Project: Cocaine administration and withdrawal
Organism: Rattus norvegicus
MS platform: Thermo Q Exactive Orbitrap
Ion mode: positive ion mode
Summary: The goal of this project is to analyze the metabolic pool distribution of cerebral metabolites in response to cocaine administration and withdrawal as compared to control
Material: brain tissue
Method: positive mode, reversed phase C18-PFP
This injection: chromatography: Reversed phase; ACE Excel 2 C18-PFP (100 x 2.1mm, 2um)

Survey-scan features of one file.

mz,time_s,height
636.4,183,5.9e4
605.3,183,5.1e4
829.9,183,4.7e4
503.3,183,4.3e4
271.2,183,4.2e4
564.2,183,3.4e4
906.8,183,3.2e4
916.8,183,3.0e4
225.2,183,3.0e4
974.9,183,3.0e4
959.9,183,1.3e5
769.3,183,9.1e4
548.2,183,7.8e4
616.2,183,7.5e4
813.9,183,7.2e4
785.0,183,6.6e4
805.8,183,6.1e4
779.1,183,5.7e4
765.8,183,5.5e4
780.3,183,5.4e4
358.2,183,5.1e4
655.1,183,4.7e4
783.6,183,4.1e4
689.2,183,3.8e4
970.1,183,3.8e4
840.1,183,3.7e4
883.9,183,3.3e4
274.3,183,3.3e4
887.5,183,3.0e4
777.6,184,8.1e4
666.3,184,6.6e4
211.2,184,6.0e4
781.4,184,5.8e4
707.6,184,5.1e4
677.8,184,4.7e4
713.7,184,4.7e4
812.1,184,4.4e4
646.9,184,4.1e4
576.6,184,3.8e4
714.8,184,3.8e4
791.0,184,3.7e4
581.3,184,3.6e4
669.3,184,3.5e4
821.8,184,3.3e4
862.8,184,3.3e4
776.3,184,8.1e4
787.3,184,7.4e4
778.5,184,7.0e4
724.6,184,5.8e4
550.4,184,5.7e4
648.3,184,5.1e4
797.0,184,4.1e4
847.6,184,3.9e4
998.9,184,3.7e4
322.1,184,3.4e4
628.4,184,3.0e4
776.6,185,7.6e4
591.6,185,5.8e4
640.5,185,5.2e4
592.4,185,3.9e4
724.0,185,3.4e4
774.8,185,8.9e4
820.7,185,5.4e4
332.3,185,4.9e4
989.0,185,3.2e4
655.5,185,3.1e4
630.0,185,3.0e4
578.6,185,1.2e5
735.5,185,8.7e4
749.3,185,7.9e4
931.4,185,7.8e4
459.3,185,5.2e4
481.5,185,4.6e4
232.2,185,4.1e4
747.2,185,4.0e4
703.0,185,3.7e4
867.0,185,3.6e4
504.5,185,3.2e4
264.2,185,3.2e4
980.5,186,1.1e5
750.3,186,8.7e4
795.5,186,7.9e4
794.6,186,5.9e4
600.3,186,5.2e4
659.2,186,4.0e4
273.2,186,3.6e4
781.7,186,3.5e4
721.0,186,3.0e4
749.9,186,1.1e5
829.8,186,8.3e4
777.1,186,7.0e4
737.7,186,6.7e4
778.0,186,6.6e4
585.6,186,6.1e4
817.0,186,5.9e4
636.9,186,4.4e4
588.5,186,4.4e4
611.1,186,4.3e4
868.1,186,4.1e4
818.6,186,4.0e4
834.3,186,3.8e4
674.9,186,3.3e4
613.3,186,3.0e4
774.5,187,1.4e5
763.1,187,1.1e5
702.2,187,9.6e4
877.6,187,9.3e4
828.7,187,9.1e4
619.8,187,6.3e4
824.6,187,6.1e4
818.1,187,5.9e4
819.0,187,5.8e4
957.2,187,4.9e4
846.7,187,4.5e4
851.6,187,4.3e4
666.0,187,3.8e4
832.5,187,3.5e4
809.3,187,3.5e4
636.1,187,3.4e4
848.1,187,3.2e4
671.3,187,3.1e4
651.4,187,1.5e5
650.6,187,1.4e5
823.0,187,1.0e5
976.3,187,6.6e4
804.0,187,6.0e4
789.6,187,5.7e4
772.2,187,5.4e4
802.9,187,5.2e4
653.7,187,4.0e4
570.8,187,3.6e4
507.8,187,3.3e4
586.4,188,1.1e5
659.7,188,9.9e4
822.5,188,9.1e4
658.4,188,8.9e4
976.7,188,4.8e4
852.7,188,4.6e4
844.6,188,3.6e4
975.7,188,3.5e4
732.3,188,1.3e5
733.1,188,9.8e4
378.1,188,9.5e4
751.7,188,6.9e4
814.9,188,6.3e4
968.7,188,4.9e4
784.7,188,4.1e4
711.3,188,3.6e4
884.4,188,3.6e4
833.6,188,3.5e4
569.0,188,3.3e4
614.8,188,3.1e4
792.3,188,3.0e4
823.5,188,1.0e5
726.5,188,1.0e5
780.2,188,8.8e4
773.2,188,4.5e4
849.1,188,4.0e4
638.8,188,3.9e4
672.4,188,3.7e4
661.6,188,3.2e4
565.4,188,3.1e4
708.5,188,3.0e4
171.0,189,1.4e5
993.2,189,1.2e5
455.0,189,1.1e5
138.2,189,1.0e5
993.9,189,9.1e4
156.1,189,8.6e4
733.7,189,6.9e4
921.1,189,5.9e4
810.1,189,5.2e4
155.1,189,5.2e4
773.6,189,5.1e4
806.1,189,5.1e4
907.2,189,5.0e4
284.0,189,4.8e4
651.8,189,4.5e4
588.0,189,4.5e4
348.2,189,4.5e4
747.9,189,4.1e4
706.9,189,3.9e4
850.6,189,3.5e4
805.3,189,9.2e4
946.1,189,5.5e4
836.0,189,5.1e4
711.9,189,4.5e4
755.8,189,4.1e4
638.3,189,4.0e4
872.3,189,4.0e4
849.9,189,3.9e4
707.9,189,3.8e4
866.5,189,3.8e4
831.5,189,3.8e4
704.6,189,3.5e4
612.6,189,3.4e4
673.2,189,3.4e4
947.7,189,3.2e4
875.3,189,3.2e4
632.9,189,3.1e4
